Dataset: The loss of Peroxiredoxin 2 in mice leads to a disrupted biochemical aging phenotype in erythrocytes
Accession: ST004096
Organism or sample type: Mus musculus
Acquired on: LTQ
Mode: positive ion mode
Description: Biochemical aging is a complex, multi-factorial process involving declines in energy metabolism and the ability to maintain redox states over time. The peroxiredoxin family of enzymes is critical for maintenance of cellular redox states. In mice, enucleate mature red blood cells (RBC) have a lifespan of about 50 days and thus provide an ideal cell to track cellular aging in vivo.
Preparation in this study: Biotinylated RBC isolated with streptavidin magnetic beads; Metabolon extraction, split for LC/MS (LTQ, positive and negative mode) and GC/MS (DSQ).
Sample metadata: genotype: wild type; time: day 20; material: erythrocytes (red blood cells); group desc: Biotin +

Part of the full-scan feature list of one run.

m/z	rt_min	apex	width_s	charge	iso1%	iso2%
477.9	5.29	2.1e5	5	1	39	18
829.2	5.29	6.9e4	7	-	-	-
419.1	5.29	1.3e6	5	1	29	8
859.0	5.29	5.6e5	4	1	53	18
279.0	5.29	4.5e5	2	1	19	-
853.7	5.29	2.1e5	4	1	70	26
858.3	5.29	1.3e5	5	-	-	-
835.1	5.29	1.1e5	6	1	54	23
288.1	5.29	8.0e4	4	-	-	-
713.3	5.29	6.9e4	2	1	41	-
227.2	5.29	5.7e4	8	-	-	-
418.5	5.30	1.5e5	5	-	-	-
301.2	5.30	1.0e5	3	-	-	-
274.1	5.31	8.0e4	3	1	29	-
450.0	5.31	7.6e4	7	1	48	-
831.0	5.31	5.6e4	6	1	82	-
399.2	5.31	1.7e5	2	-	-	-
273.2	5.31	5.9e4	7	-	-	-
458.0	5.31	5.7e4	2	-	-	-
411.2	5.33	8.7e4	11	-	-	-
390.4	5.33	7.6e4	7	-	-	-
522.7	5.33	6.5e4	3	-	-	-
433.3	5.33	5.7e4	5	-	-	-
445.3	5.34	6.5e4	16	-	-	-
102.2	5.35	3.6e5	24	-	-	-
376.0	5.35	1.6e5	2	1	37	23
756.5	5.35	1.5e5	7	-	-	-
381.3	5.35	8.0e4	4	-	-	-
292.1	5.35	7.5e4	2	-	-	-
453.4	5.35	5.9e4	3	-	-	-
290.1	5.35	1.8e5	2	-	-	-
394.5	5.35	1.2e5	24	-	-	-
344.2	5.35	7.8e4	2	-	-	-
300.2	5.36	6.8e4	11	-	-	-
550.7	5.37	1.5e5	2	-	-	-
380.1	5.37	2.0e5	2	-	-	-
785.5	5.37	1.0e5	3	1	25	-
382.2	5.37	8.4e4	4	-	-	-
769.4	5.37	7.0e4	11	-	-	-
303.4	5.37	6.5e4	2	-	-	-
477.5	5.37	5.7e4	3	-	-	-
782.4	5.38	5.2e5	5	1	45	21
304.1	5.38	2.2e5	2	1	23	-
804.5	5.39	2.1e5	6	1	49	-
768.4	5.40	1.3e5	11	-	-	-
348.1	5.40	1.0e5	2	-	-	-
430.4	5.41	7.8e4	6	-	-	-
720.5	5.42	7.6e4	7	-	-	-
412.0	5.43	6.8e4	6	-	-	-
526.2	5.43	6.4e4	2	1	40	-
444.1	5.43	1.1e5	3	-	-	-
429.4	5.43	8.7e4	7	-	-	-
778.4	5.43	7.6e4	12	-	-	-
524.2	5.43	5.8e4	2	1	40	-
360.2	5.44	2.3e5	2	-	-	-
435.8	5.44	7.8e4	3	-	-	-
380.0	5.44	7.7e4	3	-	-	-
263.3	5.44	7.2e4	2	-	-	-
467.8	5.44	6.7e4	3	-	-	-
812.4	5.45	1.7e5	7	1	47	-
772.5	5.45	1.1e5	4	1	48	-
834.5	5.45	1.0e5	12	-	-	-
468.2	5.45	8.3e4	4	-	-	-
766.5	5.45	7.0e4	5	-	-	-
721.5	5.45	5.9e4	8	-	-	-
767.5	5.45	5.8e4	2	-	-	-
678.4	5.46	9.7e4	2	-	-	-
130.2	5.46	9.2e4	24	-	-	-
590.3	5.46	1.3e5	2	1	39	-
379.0	5.46	7.4e4	2	-	-	-
794.4	5.46	6.8e4	8	1	71	-
328.2	5.46	6.3e4	6	-	-	-
458.2	5.47	2.0e5	2	1	31	-
318.1	5.47	1.8e5	3	1	27	21
546.3	5.47	1.5e5	2	1	30	16
507.4	5.47	7.6e4	2	1	35	-
365.8	5.48	3.9e5	2	-	-	-
634.5	5.48	2.2e5	2	-	-	-
414.2	5.48	1.5e5	3	1	39	-
502.2	5.48	1.5e5	4	1	39	-
370.2	5.48	1.3e5	2	1	31	-
463.4	5.48	1.1e5	2	-	-	-
307.1	5.48	1.6e6	2	1	19	4
323.6	5.48	4.5e5	2	-	-	-
329.2	5.48	4.1e5	2	1	31	-
391.1	5.48	1.7e5	17	-	-	-
470.2	5.48	7.9e4	2	1	35	-
746.6	5.48	7.8e4	8	-	-	-
375.3	5.48	5.7e4	3	-	-	-
752.3	5.49	6.0e4	5	1	72	-
428.2	5.51	1.1e5	3	-	-	-
744.4	5.51	7.4e4	5	1	53	-
663.4	5.52	4.7e5	4	1	44	-
722.2	5.52	2.7e5	4	1	52	18
411.5	5.52	9.3e4	8	-	-	-
454.0	5.52	7.1e4	17	-	-	-
680.1	5.52	5.6e5	5	1	50	13
362.1	5.52	4.8e5	2	1	23	-
361.4	5.52	1.2e5	3	-	-	-
679.4	5.52	9.5e4	3	-	-	-
367.2	5.53	1.3e5	5	1	33	-
345.2	5.53	1.2e5	2	-	-	-
685.4	5.53	1.0e5	3	1	46	27
810.4	5.54	5.9e4	4	-	-	-
332.1	5.54	1.6e5	2	1	28	-
828.4	5.54	1.6e5	3	1	55	-
356.2	5.54	1.3e5	3	-	-	-
768.5	5.54	1.1e5	2	-	-	-
243.2	5.54	9.3e4	2	-	-	-
464.1	5.54	9.3e4	2	1	40	-
835.5	5.54	7.2e4	12	-	-	-
665.4	5.54	6.2e4	6	1	30	-
832.5	5.54	5.8e4	2	1	70	-
816.5	5.54	5.7e4	2	1	51	-
757.5	5.55	2.5e5	3	-	-	-
496.3	5.55	6.2e4	2	1	39	-
424.3	5.55	6.1e4	2	-	-	-
380.3	5.56	6.0e4	2	-	-	-
292.2	5.56	7.2e4	2	-	-	-
336.2	5.56	6.1e4	2	-	-	-
442.1	5.57	2.9e5	2	1	27	-
346.2	5.57	6.5e4	7	-	-	-
734.5	5.58	1.6e6	6	1	38	11
806.4	5.58	4.2e5	6	1	49	-
703.4	5.60	7.9e5	5	1	40	12
725.5	5.62	1.6e5	6	1	61	-
723.4	5.62	7.8e4	2	1	56	-
456.2	5.64	1.4e6	2	1	24	5
461.4	5.64	1.3e5	2	1	37	-
731.5	5.64	7.0e4	5	-	-	-
498.0	5.64	6.4e4	2	1	28	-
792.5	5.64	5.9e4	9	1	76	-
808.5	5.65	7.0e4	8	1	55	-
752.5	5.66	1.4e5	4	1	37	-
394.5	5.66	1.2e5	2	-	-	-
330.1	5.66	1.5e5	2	1	27	15
329.4	5.67	7.1e4	2	-	-	-
418.5	5.67	5.9e4	6	-	-	-
420.2	5.67	5.7e4	6	1	44	-
756.5	5.68	4.9e5	3	-	-	-
411.5	5.68	8.5e4	4	-	-	-
758.5	5.68	7.1e4	4	-	-	-
832.5	5.68	7.7e4	5	-	-	-
754.6	5.69	1.9e5	3	1	67	-
419.1	5.69	1.6e5	6	-	-	-
732.5	5.69	1.5e5	4	1	46	-
417.3	5.69	7.4e4	5	-	-	-
441.3	5.69	5.7e4	4	1	44	-
781.8	5.70	2.8e5	3	-	-	-
751.5	5.70	7.7e4	3	-	-	-
760.5	5.71	8.8e5	5	1	45	13
470.2	5.71	2.0e5	2	1	29	11
729.4	5.71	9.2e4	4	1	46	-
794.3	5.72	1.8e5	5	1	58	-
384.2	5.72	5.7e4	2	-	-	-
840.5	5.74	5.8e4	2	-	-	-
839.6	5.75	6.8e4	2	-	-	-
782.5	5.77	1.9e6	6	1	47	12
718.3	5.78	1.5e5	7	1	43	13
804.5	5.79	2.8e5	8	1	50	-
484.2	5.80	1.5e5	2	1	35	6
868.3	5.80	6.4e4	2	1	55	-
394.5	5.82	1.0e5	2	-	-	-
810.5	5.83	1.1e6	4	1	45	16
832.5	5.83	1.8e5	4	-	-	-
809.7	5.83	3.4e5	5	-	-	-
786.5	5.84	1.0e5	6	-	-	-
833.5	5.85	8.9e4	4	1	49	-
808.5	5.86	3.7e5	4	-	-	-
768.3	5.86	2.6e5	4	1	41	13
745.4	5.86	6.3e4	6	1	44	-
830.5	5.86	6.2e4	4	1	67	-
744.3	5.89	1.3e5	6	-	-	-
391.0	5.89	8.8e5	2	1	24	4
797.5	5.89	1.7e5	2	1	40	-
449.9	5.89	1.2e5	2	1	24	-
407.5	5.89	1.0e5	3	-	-	-
413.3	5.89	8.9e4	2	1	32	-
796.5	5.89	7.8e4	3	-	-	-
394.5	5.89	6.7e4	4	-	-	-
758.5	5.92	2.3e6	6	1	43	12
780.5	5.94	2.8e5	8	1	47	-
761.8	5.96	1.3e5	4	-	-	-
762.5	5.97	6.2e5	4	1	40	14
783.7	5.97	5.9e4	3	-	-	-
453.3	5.99	8.1e4	3	-	-	-
805.9	6.00	3.2e6	1	-	-	-
804.7	6.00	2.4e6	2	-	-	-
454.0	6.00	5.9e5	2	1	23	5
826.5	6.00	6.0e4	3	1	41	-
395.1	6.00	4.5e6	2	1	25	4
810.9	6.00	1.3e6	2	1	48	-
411.6	6.00	1.0e6	3	1	17	3
806.6	6.00	1.0e6	2	1	26	-
803.8	6.00	3.9e5	2	-	-	-
417.3	6.00	3.6e5	2	1	37	-
813.4	6.00	2.9e5	3	1	30	-
809.6	6.00	1.4e5	5	-	-	-
801.5	6.00	8.4e4	2	1	43	-
802.7	6.00	8.3e4	3	-	-	-
408.6	6.00	7.4e4	3	-	-	-
411.0	6.01	3.5e5	3	-	-	-
410.3	6.01	1.2e5	3	-	-	-
786.5	6.04	1.4e6	6	1	52	-
785.6	6.04	3.7e5	5	-	-	-
161.0	6.09	9.7e4	13	-	-	-
744.3	6.09	8.7e4	4	1	51	-
326.8	6.13	6.1e4	6	-	-	-
174.9	6.13	3.7e5	13	-	-	-
788.5	6.13	3.7e5	9	1	41	16
204.7	6.13	3.1e5	13	-	-	-
330.7	6.13	6.2e4	5	-	-	-
766.5	6.15	2.0e5	4	1	46	20
206.0	6.15	8.9e4	12	-	-	-
204.0	6.17	9.6e4	2	-	-	-
784.5	6.18	8.6e5	6	1	47	-
194.8	6.18	3.0e5	9	-	-	-
208.7	6.18	1.9e5	12	-	-	-
302.6	6.18	7.3e4	11	-	-	-
411.6	6.19	9.2e4	14	-	-	-
180.8	6.19	7.6e5	10	-	-	-
207.9	6.21	8.0e4	8	-	-	-
748.5	6.21	6.7e4	5	-	-	-
355.2	6.22	1.8e5	14	-	-	-
148.9	6.23	3.9e5	10	-	-	-
180.1	6.23	2.3e5	7	-	-	-
796.5	6.23	5.8e4	4	1	62	29
167.0	6.23	1.3e5	38	-	-	-
155.1	6.24	6.7e4	11	-	-	-
435.5	6.25	3.7e5	5	-	-	-
434.4	6.25	1.7e5	4	-	-	-
204.1	6.25	1.5e5	4	-	-	-
441.3	6.25	7.6e4	5	-	-	-
329.2	6.25	5.7e4	3	-	-	-
419.0	6.25	1.6e6	4	1	25	6
853.8	6.25	2.9e5	5	1	70	19
198.8	6.25	2.9e5	17	-	-	-
810.5	6.25	9.9e4	6	-	-	-
187.0	6.25	8.3e4	10	-	-	-
433.4	6.25	7.2e4	4	-	-	-
859.1	6.25	6.4e4	4	1	77	-
435.1	6.26	2.1e5	4	-	-	-
811.4	6.26	9.6e4	4	-	-	-
830.0	6.26	7.5e4	3	-	-	-
792.5	6.26	6.6e4	3	1	59	-
200.9	6.27	1.2e5	19	-	-	-
101.2	6.27	1.1e5	21	-	-	-
829.6	6.27	1.0e5	4	1	55	-
179.1	6.27	5.8e4	15	-	-	-
164.9	6.27	4.4e5	5	-	-	-
435.9	6.27	3.0e5	4	-	-	-
166.1	6.27	9.9e4	30	-	-	-
307.0	6.27	8.0e4	13	-	-	-
163.1	6.27	7.2e4	31	-	-	-
436.5	6.27	7.1e4	3	1	47	20
851.6	6.27	5.9e4	4	-	-	-
853.1	6.28	5.2e5	3	-	-	-
102.2	6.28	2.7e5	25	1	11	-
829.1	6.28	1.4e5	4	-	-	-
477.9	6.28	7.1e4	4	1	38	-
234.0	6.28	6.4e4	28	-	-	-
196.8	6.29	2.0e5	18	-	-	-
176.0	6.29	9.8e4	14	-	-	-
832.1	6.29	7.4e4	5	1	41	-
172.9	6.29	6.3e5	13	1	12	-
177.0	6.29	2.3e5	14	-	-	-
206.7	6.29	1.7e5	14	-	-	-
200.1	6.29	7.2e4	20	-	-	-
204.2	6.30	1.7e5	3	-	-	-
323.6	6.30	6.1e4	4	-	-	-
203.0	6.31	8.0e4	14	-	-	-
202.0	6.32	8.4e4	18	-	-	-
246.1	6.32	5.7e4	6	-	-	-
336.8	6.33	1.1e5	7	1	23	-
172.1	6.33	7.9e4	4	-	-	-
124.1	6.33	6.4e4	37	-	-	-
278.3	6.35	7.3e4	7	-	-	-
147.1	6.35	7.2e4	22	-	-	-
171.2	6.35	5.9e4	25	-	-	-
394.5	6.36	1.2e5	4	-	-	-
401.4	6.36	8.5e4	25	-	-	-
324.3	6.37	1.8e5	15	-	-	-
198.0	6.38	1.5e5	17	-	-	-
279.1	6.38	8.1e4	20	-	-	-
151.1	6.39	2.3e5	19	-	-	-
135.1	6.39	1.3e5	21	-	-	-
169.1	6.39	1.0e5	44	-	-	-
150.1	6.39	8.7e4	21	-	-	-
184.1	6.39	5.9e4	21	-	-	-
152.1	6.42	9.6e4	39	-	-	-
195.8	6.42	8.2e5	16	-	-	-
186.1	6.42	9.2e4	27	-	-	-
168.1	6.42	8.8e4	36	-	-	-
369.3	6.46	7.3e4	16	-	-	-
164.0	6.46	1.7e5	24	-	-	-
209.8	6.46	1.3e5	24	-	-	-
182.0	6.46	1.1e5	33	-	-	-
185.1	6.46	8.4e4	24	-	-	-
193.9	6.50	7.9e4	20	-	-	-
130.2	6.54	6.2e4	2	-	-	-
